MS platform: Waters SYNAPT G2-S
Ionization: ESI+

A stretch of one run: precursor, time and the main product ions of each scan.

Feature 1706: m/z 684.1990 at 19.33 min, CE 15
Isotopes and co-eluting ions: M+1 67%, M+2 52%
147.0655 (20), 149.0453 (9), 207.0327 (39), 208.0332 (7), 221.0840 (35), 222.0862 (7), 223.0631 (4), 223.0804 (6), 266.9972 (24), 267.9987 (6), 268.9957 (5), 281.0501 (30), 282.0485 (4), 324.9862 (12), 325.9875 (5), 341.0168 (100), 342.0166 (35), 343.0148 (21), 355.0682 (38), 356.0695 (15), 357.0652 (12), 400.9821 (13), 401.9825 (7), 429.0865 (47), 430.0865 (23), 431.0827 (12), 432.0842 (3), 684.1967 (14)

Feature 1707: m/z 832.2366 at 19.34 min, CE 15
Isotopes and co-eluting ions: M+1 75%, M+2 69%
112.9580 (6), 147.0658 (15), 148.0665 (4), 149.0460 (5), 207.0316 (17), 221.0844 (52), 222.0849 (10), 266.9982 (26), 268.0011 (8), 268.9966 (4), 281.0504 (66), 282.0507 (12), 283.0478 (7), 341.0167 (29), 342.0190 (13), 343.0139 (4), 355.0691 (100), 356.0688 (24), 357.0609 (5), 357.0687 (12), 400.9843 (10), 415.0341 (12), 416.0346 (8), 429.0856 (7), 489.0551 (4), 503.1040 (5), 832.2328 (14), 832.2458 (11)

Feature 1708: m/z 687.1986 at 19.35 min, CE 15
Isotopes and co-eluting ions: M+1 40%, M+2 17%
147.0654 (22), 149.0447 (13), 207.0340 (37), 208.0326 (19), 209.0274 (24), 221.0849 (35), 222.0846 (23), 266.9998 (22), 268.9970 (16), 281.0501 (26), 283.0489 (22), 341.0102 (14), 341.0184 (50), 342.0121 (14), 342.0195 (21), 343.0142 (100), 344.0148 (33), 345.0077 (14), 355.0677 (30), 356.0702 (31), 357.0673 (39), 358.0611 (13), 402.9750 (12), 429.0851 (19), 430.0877 (26), 431.0862 (63), 432.0821 (18), 687.2050 (22)

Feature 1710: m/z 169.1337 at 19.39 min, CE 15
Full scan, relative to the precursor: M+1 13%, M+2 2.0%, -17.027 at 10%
108.3488 (100), 113.6466 (74), 116.4447 (56), 156.0823 (70)

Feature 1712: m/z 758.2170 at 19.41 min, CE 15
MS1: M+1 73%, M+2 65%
147.0658 (21), 148.0663 (4), 149.0443 (5), 207.0323 (17), 221.0837 (34), 222.0854 (6), 266.9983 (14), 281.0504 (100), 282.0520 (25), 283.0471 (13), 299.0612 (4), 324.9869 (7), 326.9655 (20), 341.0162 (47), 342.0153 (10), 342.0235 (7), 343.0136 (5), 355.0691 (16), 356.0682 (5), 357.0687 (5), 415.0356 (14), 416.0346 (8), 417.0311 (4), 429.0867 (18), 430.0862 (7), 503.1055 (14), 504.1059 (9), 758.2169 (15)

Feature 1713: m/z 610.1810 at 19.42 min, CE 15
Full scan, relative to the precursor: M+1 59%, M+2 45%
147.0657 (27), 149.0461 (6), 207.0332 (12), 221.0839 (61), 222.0851 (16), 223.0824 (7), 250.9664 (5), 265.0182 (7), 266.9988 (70), 267.9990 (14), 268.9980 (5), 281.0509 (71), 282.0491 (20), 283.0421 (5), 283.0505 (4), 326.9640 (12), 327.9676 (5), 355.0690 (100), 356.0692 (43), 357.0658 (26), 384.9565 (4), 400.9764 (9), 400.9849 (27), 401.9848 (10), 402.9805 (6), 415.0341 (12), 489.0520 (5), 610.1735 (10)

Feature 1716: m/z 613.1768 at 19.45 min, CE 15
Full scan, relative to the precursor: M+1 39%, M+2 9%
147.0658 (60), 149.0615 (17), 221.0827 (44), 222.0869 (27), 223.0762 (27), 223.0855 (40), 266.9986 (60), 267.9991 (33), 268.9956 (48), 281.0494 (12), 282.0504 (20), 282.0565 (34), 283.0457 (36), 283.0540 (13), 284.0479 (33), 326.9663 (13), 351.0723 (14), 353.3361 (24), 355.0710 (48), 356.0687 (86), 357.0692 (100), 358.0637 (72), 359.0687 (22), 402.9807 (12), 402.9865 (21), 403.9847 (31), 420.9796 (20), 613.1763 (17)

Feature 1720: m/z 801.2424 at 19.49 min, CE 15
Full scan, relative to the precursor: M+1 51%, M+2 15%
105.0687 (6), 108.0893 (4), 147.0803 (5), 158.0106 (100), 184.0713 (6), 199.0512 (5), 200.1920 (6), 259.0969 (5), 276.1202 (5), 310.1916 (6), 320.7187 (6), 351.2512 (7), 370.1156 (5), 388.4123 (8), 402.9926 (5), 405.2839 (5), 459.2135 (11), 472.0654 (5), 498.1565 (5), 505.2889 (5), 545.3339 (11), 552.0052 (5), 618.6507 (5), 630.4336 (8), 665.2456 (5), 706.6172 (5), 774.6614 (8), 784.6724 (4)

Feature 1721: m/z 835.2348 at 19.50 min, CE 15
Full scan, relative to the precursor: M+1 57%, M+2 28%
147.0663 (34), 148.0671 (11), 207.0316 (38), 221.0840 (70), 222.0814 (20), 222.0893 (30), 223.0812 (26), 266.9985 (19), 267.0038 (11), 267.9992 (13), 268.9966 (37), 281.0509 (85), 282.0492 (42), 283.0471 (49), 283.0585 (10), 324.9868 (12), 326.9632 (11), 327.9649 (12), 341.0179 (54), 342.0170 (35), 343.0160 (22), 355.0683 (100), 356.0692 (81), 357.0694 (97), 358.0636 (34), 358.0724 (16), 835.2240 (15), 835.2430 (20)

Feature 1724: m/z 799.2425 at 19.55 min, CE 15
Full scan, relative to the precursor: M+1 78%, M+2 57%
104.9646 (43), 105.0414 (62), 166.0492 (100), 232.1345 (51), 260.7668 (51), 304.1603 (72), 308.0856 (44), 379.7876 (45), 410.9723 (52), 415.4543 (49), 422.3771 (60), 455.3196 (41), 463.2848 (63), 501.2303 (62), 520.9171 (45), 521.9475 (45), 552.1917 (88), 560.0369 (43), 579.0741 (57), 593.0067 (41), 599.0649 (42), 668.2388 (44), 675.5022 (67), 746.8313 (62), 758.2158 (62), 766.7528 (51), 768.0042 (54), 784.7386 (42)

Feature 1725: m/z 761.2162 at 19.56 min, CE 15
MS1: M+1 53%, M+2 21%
147.0659 (20), 149.0434 (10), 207.0317 (30), 209.0295 (9), 221.0833 (28), 223.0836 (13), 281.0483 (100), 282.0499 (79), 283.0477 (100), 284.0485 (23), 301.0560 (14), 326.9641 (10), 327.9631 (12), 328.9623 (18), 341.0164 (28), 342.0159 (37), 343.0154 (62), 344.0144 (11), 355.0694 (15), 356.0699 (20), 415.0311 (13), 417.0325 (23), 418.0334 (12), 431.0821 (19), 503.1038 (10), 505.0995 (17), 761.2111 (21), 761.2238 (13)

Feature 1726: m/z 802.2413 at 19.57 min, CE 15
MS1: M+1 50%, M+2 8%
112.8958 (79), 135.1163 (80), 222.0919 (69), 227.1951 (51), 233.2603 (51), 248.7848 (54), 251.0425 (49), 266.1537 (56), 283.2617 (100), 339.3272 (90), 343.0108 (56), 358.9284 (46), 437.3610 (47), 521.4520 (53), 533.4536 (60), 545.4565 (68), 553.4307 (54), 559.2340 (76), 588.9194 (56), 595.1424 (47), 699.1567 (56), 699.3951 (58), 720.4575 (44), 760.3154 (54), 775.6345 (81), 782.7735 (64), 783.5224 (58), 793.1804 (54)

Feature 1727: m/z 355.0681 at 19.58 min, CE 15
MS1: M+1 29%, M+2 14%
103.0757 (15), 105.0705 (10), 153.0909 (7), 174.1331 (10), 194.1010 (15), 196.1313 (7), 222.9340 (10), 248.9859 (8), 250.9645 (40), 251.9676 (18), 267.0000 (100), 268.0017 (11), 275.1843 (6), 296.2910 (14), 297.2948 (14), 297.3047 (7), 308.9492 (8), 324.9827 (53), 325.9781 (13), 327.0078 (18), 328.0448 (21), 338.2171 (9), 338.3434 (8), 338.9683 (16), 339.1806 (19), 339.2041 (7), 340.1862 (13), 341.0153 (17)

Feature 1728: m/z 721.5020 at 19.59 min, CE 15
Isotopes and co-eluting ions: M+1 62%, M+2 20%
112.8934 (13), 112.8969 (11), 115.1114 (26), 154.0883 (27), 156.1017 (30), 171.1467 (16), 173.9823 (100), 246.7823 (13), 253.2793 (14), 255.8317 (29), 261.2204 (21), 298.3096 (11), 303.1841 (27), 332.3268 (12), 368.9550 (11), 417.2923 (12), 465.4390 (17), 468.3771 (11), 471.3831 (18), 477.2822 (31), 501.0943 (14), 529.1596 (11), 542.1183 (11), 552.5061 (23), 599.2386 (13), 604.3985 (17), 705.4639 (10), 705.5164 (16)

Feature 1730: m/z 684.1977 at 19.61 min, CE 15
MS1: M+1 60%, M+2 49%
147.0652 (21), 149.0456 (5), 207.0316 (30), 208.0309 (7), 221.0834 (34), 223.0808 (4), 225.0446 (5), 265.0224 (4), 266.9976 (25), 267.9986 (7), 268.9930 (4), 281.0495 (25), 282.0506 (7), 324.9834 (6), 341.0162 (100), 342.0174 (35), 343.0133 (18), 344.0149 (4), 355.0681 (32), 356.0688 (13), 357.0667 (9), 400.9830 (11), 401.9812 (4), 429.0866 (51), 430.0866 (17), 431.0842 (14), 432.0865 (4), 684.2001 (17)

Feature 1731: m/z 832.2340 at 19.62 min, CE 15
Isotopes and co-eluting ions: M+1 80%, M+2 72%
108.1267 (10), 147.0657 (11), 149.0448 (3), 207.0331 (14), 221.0840 (42), 222.0854 (6), 223.0813 (5), 266.9987 (33), 267.9963 (9), 268.9951 (4), 281.0497 (72), 282.0497 (15), 283.0468 (9), 324.9822 (3), 326.9626 (11), 341.0159 (24), 342.0161 (5), 343.0122 (4), 355.0679 (100), 356.0688 (48), 357.0664 (19), 400.9824 (6), 401.9852 (4), 415.0349 (9), 416.0384 (5), 429.0863 (11), 430.0875 (7), 832.2382 (15)

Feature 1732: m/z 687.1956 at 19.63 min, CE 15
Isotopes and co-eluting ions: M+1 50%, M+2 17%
147.0657 (25), 207.0309 (55), 208.0337 (14), 209.0289 (16), 221.0822 (56), 222.0860 (19), 223.0819 (23), 266.9980 (33), 268.0002 (14), 268.9945 (19), 281.0496 (26), 282.0519 (19), 283.0496 (21), 324.9867 (20), 326.9850 (15), 341.0157 (98), 342.0157 (73), 343.0138 (100), 344.0133 (41), 355.0670 (21), 356.0666 (21), 357.0693 (44), 429.0868 (40), 430.0854 (41), 431.0851 (73), 432.0742 (14), 432.0863 (15), 433.0871 (14)

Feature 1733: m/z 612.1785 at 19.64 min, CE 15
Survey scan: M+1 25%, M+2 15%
147.0648 (12), 149.0463 (14), 210.0304 (13), 221.0845 (59), 222.0860 (36), 223.0793 (24), 266.9997 (71), 267.9973 (32), 268.0046 (23), 268.9999 (50), 269.9937 (15), 281.0509 (42), 282.0503 (42), 283.0460 (13), 283.0556 (18), 311.1619 (40), 341.0126 (15), 355.0666 (92), 356.0682 (92), 357.0682 (100), 358.0595 (15), 358.0701 (14), 359.0681 (17), 400.9789 (34), 401.9826 (37), 402.9742 (12), 402.9826 (16), 612.1709 (20)

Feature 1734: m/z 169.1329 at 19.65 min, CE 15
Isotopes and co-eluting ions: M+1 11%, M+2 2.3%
117.0700 (26), 125.0977 (47), 128.0616 (100), 139.0516 (26), 151.0835 (58), 153.0863 (89)

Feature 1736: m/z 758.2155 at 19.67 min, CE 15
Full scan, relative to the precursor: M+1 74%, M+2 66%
147.0652 (20), 149.0440 (8), 207.0313 (17), 208.0351 (4), 221.0841 (27), 222.0842 (7), 265.0182 (5), 266.9979 (14), 281.0499 (100), 282.0502 (30), 283.0466 (15), 299.0588 (4), 324.9846 (6), 326.9644 (17), 341.0171 (50), 342.0175 (10), 343.0143 (7), 355.0686 (16), 356.0687 (6), 415.0339 (19), 416.0318 (6), 417.0335 (5), 429.0842 (20), 430.0865 (7), 503.1040 (20), 504.1036 (7), 505.1006 (5), 758.2155 (14)

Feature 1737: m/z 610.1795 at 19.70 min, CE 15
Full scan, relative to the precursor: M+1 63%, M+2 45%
147.0652 (21), 148.0649 (5), 149.0464 (9), 207.0332 (4), 221.0837 (50), 222.0843 (8), 265.0183 (5), 266.9983 (70), 267.9986 (12), 268.9966 (7), 281.0506 (50), 282.0522 (17), 283.0479 (8), 285.0076 (8), 299.0587 (6), 326.9609 (12), 339.0355 (4), 355.0683 (100), 356.0689 (43), 357.0672 (30), 371.1009 (4), 400.9836 (21), 401.9834 (9), 402.9808 (5), 415.0367 (6), 417.0328 (4), 489.0562 (3), 610.1801 (11)

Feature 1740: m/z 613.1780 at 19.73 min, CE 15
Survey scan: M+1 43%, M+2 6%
147.0655 (17), 221.0843 (39), 222.0814 (18), 222.0884 (13), 224.0863 (14), 266.9959 (43), 267.9954 (14), 268.0031 (16), 268.9902 (43), 268.9984 (52), 269.9971 (14), 281.0480 (24), 282.0458 (20), 282.0528 (17), 283.0489 (41), 283.2690 (15), 284.2694 (14), 286.0078 (14), 327.9643 (14), 355.0678 (32), 356.0717 (38), 357.0669 (100), 357.0767 (24), 358.0631 (27), 359.0602 (16), 402.9775 (26), 404.9872 (14), 417.0302 (29)

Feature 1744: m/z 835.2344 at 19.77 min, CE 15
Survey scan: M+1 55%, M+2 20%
147.0665 (22), 149.0429 (14), 150.0455 (12), 207.0329 (18), 221.0807 (20), 221.0858 (29), 222.0859 (31), 223.0801 (31), 266.9983 (47), 268.0011 (11), 268.9996 (27), 281.0492 (100), 282.0508 (31), 283.0474 (52), 283.0557 (17), 284.0487 (14), 341.0106 (10), 341.0184 (23), 342.0152 (22), 343.0107 (25), 355.0689 (99), 356.0700 (91), 357.0664 (81), 358.0648 (36), 359.0650 (12), 430.0871 (12), 431.0851 (22), 835.2341 (22)

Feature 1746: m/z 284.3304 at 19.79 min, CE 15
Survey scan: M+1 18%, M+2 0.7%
105.0305 (4), 115.0535 (4), 119.0851 (4), 120.0805 (4), 135.0436 (3), 160.1029 (5), 178.9671 (7), 179.0359 (8), 188.1977 (5), 192.9719 (5), 192.9819 (5), 195.1064 (5), 206.0142 (3), 206.9925 (13), 250.9664 (14), 251.9688 (12), 252.9471 (4), 252.9617 (9), 252.9805 (3), 253.9375 (3), 255.0774 (3), 257.9266 (5), 266.0689 (3), 266.9963 (15), 267.9990 (7), 269.1694 (4), 281.1248 (3), 284.3293 (100)

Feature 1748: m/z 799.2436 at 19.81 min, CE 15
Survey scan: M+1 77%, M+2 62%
123.1257 (100), 153.9396 (85), 156.0379 (65), 158.0875 (54), 220.8183 (44), 281.0197 (62), 291.2178 (60), 296.1542 (50), 364.0980 (53), 405.2461 (46), 427.8401 (46), 452.1295 (52), 521.5262 (66), 543.7474 (60), 552.6252 (46), 582.1597 (46), 604.7681 (52), 635.6923 (52), 656.3406 (50), 667.9578 (57), 685.9437 (65), 699.2701 (47), 707.9685 (44), 715.6077 (54), 720.0843 (48), 771.6115 (45), 780.6254 (51), 786.1498 (47)

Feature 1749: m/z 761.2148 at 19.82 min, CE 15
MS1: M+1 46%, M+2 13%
147.0651 (28), 148.0678 (11), 149.0635 (9), 207.0311 (16), 221.0826 (31), 222.0828 (10), 223.0809 (13), 223.0854 (14), 267.9958 (10), 268.9989 (10), 281.0508 (100), 282.0510 (40), 283.0483 (65), 324.9835 (8), 326.9653 (11), 328.9650 (15), 341.0183 (34), 342.0163 (23), 343.0144 (52), 355.0681 (16), 357.0656 (26), 417.0277 (12), 429.0879 (10), 431.0916 (8), 432.0845 (11), 505.0965 (13), 507.1007 (10), 761.2123 (19)

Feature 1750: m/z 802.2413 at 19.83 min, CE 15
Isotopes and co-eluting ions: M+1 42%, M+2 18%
133.1054 (51), 147.9377 (44), 153.0910 (61), 215.7829 (44), 235.2027 (84), 284.2667 (38), 292.2280 (81), 303.7813 (53), 304.1203 (89), 308.2960 (49), 350.2904 (37), 376.6740 (41), 429.0916 (43), 467.2256 (33), 490.4014 (44), 492.4024 (56), 507.4425 (34), 517.9617 (53), 519.4070 (41), 524.1646 (85), 604.5260 (44), 607.0757 (100), 710.1428 (33), 757.0446 (43), 768.2403 (37), 774.4755 (51), 778.6842 (33), 784.3392 (38)

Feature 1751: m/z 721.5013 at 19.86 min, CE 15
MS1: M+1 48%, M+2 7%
176.8723 (19), 180.0340 (55), 206.0760 (19), 215.1310 (24), 216.1230 (69), 236.0658 (36), 283.2572 (36), 291.2329 (27), 314.8753 (32), 341.0224 (33), 344.9934 (33), 391.9281 (27), 392.1559 (19), 425.3091 (22), 432.3555 (36), 441.1470 (55), 451.1891 (19), 468.3722 (23), 499.1485 (100), 535.1449 (40), 546.4091 (28), 570.7878 (49), 587.7288 (37), 596.0930 (29), 612.4674 (58), 644.4812 (41), 662.6592 (29), 677.5282 (29)

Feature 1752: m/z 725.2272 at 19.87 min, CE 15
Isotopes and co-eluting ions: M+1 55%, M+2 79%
127.1522 (45), 144.9254 (31), 149.0664 (30), 209.0905 (36), 222.0913 (31), 230.1939 (40), 233.1955 (85), 241.0826 (33), 241.1884 (34), 244.9111 (87), 280.8376 (42), 281.0515 (73), 299.1819 (42), 309.2722 (63), 324.7054 (60), 343.2258 (97), 415.0359 (49), 460.0440 (78), 503.1051 (33), 536.4286 (55), 551.0046 (37), 554.0871 (58), 596.7865 (39), 630.8373 (60), 657.5039 (100), 680.5854 (40), 697.4537 (82), 709.6906 (100)

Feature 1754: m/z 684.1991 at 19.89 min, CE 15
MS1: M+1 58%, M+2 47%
147.0652 (22), 149.0455 (9), 207.0323 (37), 209.0288 (6), 221.0842 (40), 222.0862 (7), 266.9985 (27), 267.9994 (6), 268.9987 (4), 281.0484 (18), 281.0542 (9), 282.0513 (8), 324.9872 (18), 325.9875 (6), 341.0163 (100), 342.0153 (25), 342.0226 (15), 343.0136 (21), 355.0692 (45), 356.0700 (14), 357.0662 (14), 400.9819 (17), 401.9834 (6), 402.9806 (4), 429.0849 (55), 430.0858 (22), 431.0854 (21), 684.1993 (16)

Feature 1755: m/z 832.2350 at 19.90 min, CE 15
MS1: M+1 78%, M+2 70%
147.0658 (18), 149.0434 (7), 207.0329 (16), 221.0843 (55), 222.0838 (9), 266.9987 (29), 267.9992 (9), 268.9977 (5), 281.0498 (73), 282.0508 (19), 283.0468 (6), 326.9655 (16), 328.9617 (4), 341.0164 (29), 342.0129 (5), 342.0231 (5), 355.0692 (100), 356.0696 (38), 357.0668 (16), 400.9860 (7), 402.9765 (4), 415.0331 (14), 416.0396 (8), 417.0335 (5), 429.0805 (5), 503.1063 (7), 504.1020 (4), 832.2375 (17)

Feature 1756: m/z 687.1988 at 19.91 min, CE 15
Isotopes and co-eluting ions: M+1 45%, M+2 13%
147.0663 (23), 148.0653 (26), 149.0625 (16), 207.0338 (17), 208.0336 (18), 209.0282 (22), 221.0831 (46), 223.0817 (30), 266.9983 (27), 268.9957 (16), 281.0497 (21), 324.9888 (13), 326.9846 (12), 341.0172 (58), 342.0179 (57), 343.0134 (100), 344.0168 (22), 345.0114 (11), 355.0676 (36), 357.0677 (33), 402.9799 (15), 429.0878 (16), 430.0867 (23), 431.0809 (20), 431.0929 (12), 432.0828 (20), 502.4631 (61), 687.1971 (28)

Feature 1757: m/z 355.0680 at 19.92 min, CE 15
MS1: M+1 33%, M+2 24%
107.0072 (21), 153.0883 (29), 157.0892 (28), 175.1019 (29), 178.9627 (36), 207.0314 (26), 250.9670 (96), 251.9677 (47), 252.1913 (19), 257.2007 (39), 261.1047 (29), 266.9961 (100), 267.9975 (67), 281.0490 (19), 285.0045 (21), 324.9857 (61), 325.9803 (31), 326.9599 (71), 326.9680 (25), 326.9994 (25), 327.9669 (21), 338.3077 (19), 339.1829 (67), 340.1874 (25), 340.9776 (39), 341.0175 (38), 345.0135 (30), 355.0681 (24)

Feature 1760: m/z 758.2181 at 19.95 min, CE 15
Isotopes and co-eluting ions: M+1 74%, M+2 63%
147.0655 (16), 149.0451 (10), 207.0331 (18), 208.0336 (5), 221.0840 (25), 222.0856 (7), 223.0812 (4), 266.9990 (9), 281.0504 (100), 282.0509 (24), 283.0461 (10), 299.0615 (6), 326.9648 (16), 341.0163 (47), 342.0186 (16), 343.0118 (9), 355.0700 (15), 356.0734 (4), 415.0333 (16), 416.0358 (7), 429.0871 (15), 430.0874 (14), 431.0862 (5), 503.1051 (15), 504.1077 (7), 505.1036 (6), 758.2112 (10), 758.2257 (8)

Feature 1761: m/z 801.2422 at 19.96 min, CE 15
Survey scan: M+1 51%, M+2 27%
112.8975 (10), 114.8946 (7), 153.0847 (7), 154.1252 (9), 159.0402 (8), 177.7865 (12), 243.2128 (8), 246.7845 (7), 270.8848 (7), 283.2591 (15), 318.9400 (16), 324.1987 (7), 369.2212 (8), 407.1484 (7), 409.3917 (7), 435.9004 (100), 455.7398 (10), 493.8881 (8), 534.2319 (11), 630.3476 (11), 660.5986 (12), 665.1761 (10), 669.4602 (7), 675.7064 (7), 676.4011 (9), 701.6797 (18), 729.1566 (9), 741.7543 (7)

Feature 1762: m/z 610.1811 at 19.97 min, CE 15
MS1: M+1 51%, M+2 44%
147.0663 (26), 148.0685 (5), 149.0439 (7), 207.0326 (7), 221.0847 (43), 222.0825 (5), 223.0806 (4), 239.0951 (4), 250.9691 (6), 266.9975 (41), 267.9994 (21), 268.9962 (6), 281.0501 (45), 282.0522 (14), 283.0508 (8), 285.0116 (3), 326.9637 (7), 327.9634 (4), 355.0686 (100), 356.0694 (38), 357.0657 (13), 384.9525 (6), 400.9807 (18), 400.9893 (5), 401.9834 (11), 402.9853 (5), 416.0345 (4), 610.1830 (5)

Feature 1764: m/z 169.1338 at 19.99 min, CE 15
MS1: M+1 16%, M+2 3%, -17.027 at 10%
115.0540 (100), 151.1232 (41)

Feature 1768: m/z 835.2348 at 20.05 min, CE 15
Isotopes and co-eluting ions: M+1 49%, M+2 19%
147.0669 (27), 207.0338 (24), 221.0836 (94), 222.0788 (13), 222.0878 (16), 223.0801 (31), 223.0862 (14), 266.9997 (31), 267.9999 (20), 268.9910 (14), 281.0503 (100), 282.0512 (36), 283.0490 (58), 284.0423 (12), 326.9684 (13), 328.9633 (11), 341.0160 (26), 355.0711 (87), 356.0676 (43), 357.0608 (37), 357.0697 (45), 400.9810 (11), 417.0293 (12), 430.0913 (16), 431.0868 (16), 505.1082 (12), 565.5135 (13), 835.2336 (36)

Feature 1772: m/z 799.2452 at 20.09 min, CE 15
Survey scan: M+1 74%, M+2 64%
128.9109 (11), 155.0868 (14), 221.0826 (11), 242.7627 (10), 274.8794 (8), 289.8320 (100), 322.2609 (9), 342.9989 (7), 440.3589 (8), 523.4681 (7), 558.8935 (8), 565.2342 (8), 577.3604 (9), 592.7335 (9), 624.6198 (11), 633.6627 (8), 639.3129 (9), 650.2454 (7), 658.2559 (10), 658.8526 (7), 662.4854 (11), 690.7580 (12), 692.0937 (9), 702.0706 (8), 705.9795 (9), 727.9963 (8), 743.0260 (8), 791.6249 (7)

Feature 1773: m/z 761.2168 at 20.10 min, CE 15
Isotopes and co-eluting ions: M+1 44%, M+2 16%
147.0655 (31), 207.0304 (23), 221.0805 (9), 221.0854 (31), 222.0855 (18), 223.0801 (15), 267.0015 (13), 281.0500 (100), 282.0527 (58), 283.0479 (79), 284.0497 (26), 326.9654 (21), 327.9631 (11), 328.9612 (20), 341.0182 (39), 342.0129 (10), 342.0186 (23), 343.0096 (29), 343.0222 (31), 355.0699 (30), 356.0692 (12), 357.0674 (14), 415.0353 (31), 417.0282 (12), 417.0400 (11), 505.1036 (12), 506.1170 (10), 761.2182 (22)

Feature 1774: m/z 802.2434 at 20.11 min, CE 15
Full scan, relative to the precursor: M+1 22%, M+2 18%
101.0606 (98), 209.0960 (67), 210.1480 (86), 220.8950 (59), 253.1615 (48), 272.2950 (52), 273.8127 (69), 320.7220 (100), 339.2903 (84), 340.6853 (91), 357.0669 (55), 358.6806 (52), 370.6614 (98), 411.1547 (72), 416.4230 (72), 418.3760 (59), 445.3970 (59), 451.8345 (91), 461.5344 (48), 498.3913 (60), 499.1474 (52), 543.5980 (67), 591.5383 (62), 697.4633 (52), 702.1926 (48), 709.2722 (59), 727.5064 (60), 752.4595 (52)

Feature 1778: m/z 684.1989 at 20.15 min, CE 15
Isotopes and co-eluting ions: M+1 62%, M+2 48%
147.0650 (11), 149.0450 (6), 207.0327 (31), 208.0340 (9), 221.0842 (36), 222.0853 (11), 223.0834 (4), 266.9988 (25), 268.0004 (9), 268.9955 (6), 281.0501 (20), 282.0499 (5), 283.0463 (4), 324.9839 (8), 324.9903 (4), 341.0173 (100), 342.0185 (30), 343.0156 (17), 344.0188 (4), 355.0694 (37), 356.0709 (10), 357.0682 (13), 400.9858 (11), 401.9829 (6), 429.0869 (48), 430.0866 (19), 431.0853 (14), 684.2003 (15)

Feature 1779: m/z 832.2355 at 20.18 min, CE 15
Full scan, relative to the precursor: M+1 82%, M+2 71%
147.0658 (12), 207.0322 (10), 221.0837 (41), 222.0839 (7), 223.0801 (5), 266.9981 (30), 267.9950 (7), 281.0503 (71), 282.0522 (19), 283.0463 (6), 285.0087 (5), 299.0617 (5), 326.9668 (7), 341.0173 (22), 342.0206 (5), 343.0152 (4), 355.0685 (100), 356.0699 (33), 357.0670 (22), 400.9824 (10), 415.0291 (5), 415.0381 (6), 416.0327 (6), 417.0317 (4), 429.0781 (4), 429.0876 (8), 503.1040 (10), 832.2368 (24)

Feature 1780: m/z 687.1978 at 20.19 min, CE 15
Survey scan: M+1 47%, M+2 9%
147.0649 (17), 148.0659 (11), 149.0458 (15), 207.0322 (27), 209.0282 (25), 221.0814 (14), 221.0863 (22), 222.0829 (17), 223.0809 (28), 266.9978 (16), 268.9925 (21), 281.0510 (30), 283.0472 (18), 324.9836 (24), 341.0151 (35), 341.0219 (21), 342.0150 (46), 343.0148 (97), 344.0129 (41), 355.0712 (10), 356.0701 (33), 357.0650 (33), 360.0329 (12), 402.9808 (21), 429.0831 (19), 431.0856 (100), 432.0892 (16), 687.1995 (37)

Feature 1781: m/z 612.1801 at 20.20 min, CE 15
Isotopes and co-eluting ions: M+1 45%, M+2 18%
147.0644 (42), 150.0504 (12), 221.0807 (30), 221.0858 (36), 222.0836 (23), 223.0811 (17), 240.0955 (13), 266.9977 (78), 267.0195 (11), 267.9950 (29), 268.0024 (32), 268.9877 (13), 268.9940 (26), 269.0008 (28), 281.0510 (64), 282.0469 (40), 282.0564 (10), 283.0485 (36), 287.0038 (11), 327.9666 (17), 355.0694 (98), 355.2670 (12), 356.0684 (96), 357.0606 (59), 357.0689 (100), 358.0652 (35), 401.9812 (11), 402.9805 (31)

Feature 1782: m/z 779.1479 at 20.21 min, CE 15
109.1007 (12), 165.1624 (7), 228.2068 (5), 232.1309 (9), 246.7784 (5), 255.2345 (5), 268.9949 (9), 278.7583 (9), 288.1212 (6), 349.0588 (5), 373.1017 (7), 500.3929 (6), 501.3841 (6), 506.4194 (5), 507.4380 (6), 509.4539 (41), 537.4828 (5), 549.4892 (12), 577.5258 (6), 641.4916 (9), 642.5001 (5), 676.6624 (8), 690.4733 (10), 751.6586 (12), 764.6437 (6), 765.8538 (9), 775.9758 (11), 779.1432 (100)

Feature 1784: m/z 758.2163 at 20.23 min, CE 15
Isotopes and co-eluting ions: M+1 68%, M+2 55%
147.0655 (27), 149.0463 (6), 207.0329 (16), 221.0847 (24), 222.0845 (4), 266.9979 (13), 281.0505 (100), 282.0506 (27), 283.0470 (13), 299.0602 (4), 324.9838 (4), 326.9642 (15), 327.9686 (4), 341.0160 (50), 342.0153 (14), 343.0166 (6), 355.0682 (19), 356.0649 (4), 357.0666 (4), 415.0347 (19), 416.0350 (5), 417.0331 (4), 429.0872 (12), 430.0848 (5), 431.0829 (5), 503.1035 (12), 504.1037 (7), 758.2173 (15)

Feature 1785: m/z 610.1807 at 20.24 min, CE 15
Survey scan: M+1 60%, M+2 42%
147.0660 (26), 149.0460 (5), 207.0293 (9), 221.0834 (38), 222.0832 (8), 250.9621 (4), 250.9685 (5), 266.9981 (79), 267.9986 (20), 269.0003 (4), 281.0499 (56), 282.0519 (19), 283.0484 (12), 299.0627 (4), 326.9655 (10), 355.0678 (100), 356.0690 (39), 357.0609 (6), 357.0687 (16), 358.0670 (4), 384.9511 (6), 400.9815 (20), 401.9828 (9), 402.9802 (7), 403.9802 (5), 466.7456 (8), 467.4183 (4), 610.1851 (8)

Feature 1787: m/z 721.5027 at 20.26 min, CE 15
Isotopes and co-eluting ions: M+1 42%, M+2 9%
114.8935 (17), 123.9085 (100), 207.2094 (7), 212.8434 (8), 213.8434 (7), 221.0864 (10), 262.7577 (5), 264.2323 (10), 274.2000 (10), 280.6964 (7), 281.2231 (6), 283.7021 (10), 292.3007 (5), 314.8740 (5), 335.8119 (7), 372.1530 (5), 387.7177 (6), 415.3875 (5), 421.3356 (7), 433.3486 (6), 443.3446 (6), 513.4037 (5), 578.5316 (8), 579.3655 (9), 599.2448 (7), 664.4044 (5), 668.3387 (6), 693.4973 (5)

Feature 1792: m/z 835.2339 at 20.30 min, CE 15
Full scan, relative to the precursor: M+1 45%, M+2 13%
147.0671 (18), 153.9385 (32), 207.0316 (16), 221.0838 (66), 222.0831 (22), 223.0806 (14), 266.9965 (27), 267.9943 (11), 268.9969 (32), 281.0510 (77), 282.0470 (22), 282.0522 (43), 283.0474 (26), 284.0493 (20), 326.9679 (16), 341.0145 (29), 343.0162 (14), 355.0680 (75), 356.0714 (43), 357.0674 (100), 357.0812 (13), 358.0609 (23), 416.0296 (14), 417.0373 (12), 429.0879 (15), 505.1054 (12), 835.2239 (12), 835.2358 (37)

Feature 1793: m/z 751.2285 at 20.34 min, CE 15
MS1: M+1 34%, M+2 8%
121.1030 (66), 135.0821 (52), 160.9032 (63), 248.7849 (98), 287.7856 (68), 305.9771 (46), 350.2865 (50), 408.3729 (54), 409.3176 (45), 454.7498 (38), 460.1596 (66), 469.0440 (73), 486.1526 (34), 487.1234 (46), 496.4068 (41), 496.8989 (39), 500.5789 (43), 507.4380 (46), 523.5175 (55), 590.4572 (68), 594.5940 (38), 622.9071 (38), 695.0292 (48), 714.5121 (59), 724.3781 (43), 730.4141 (52), 733.7261 (70), 740.9875 (100)
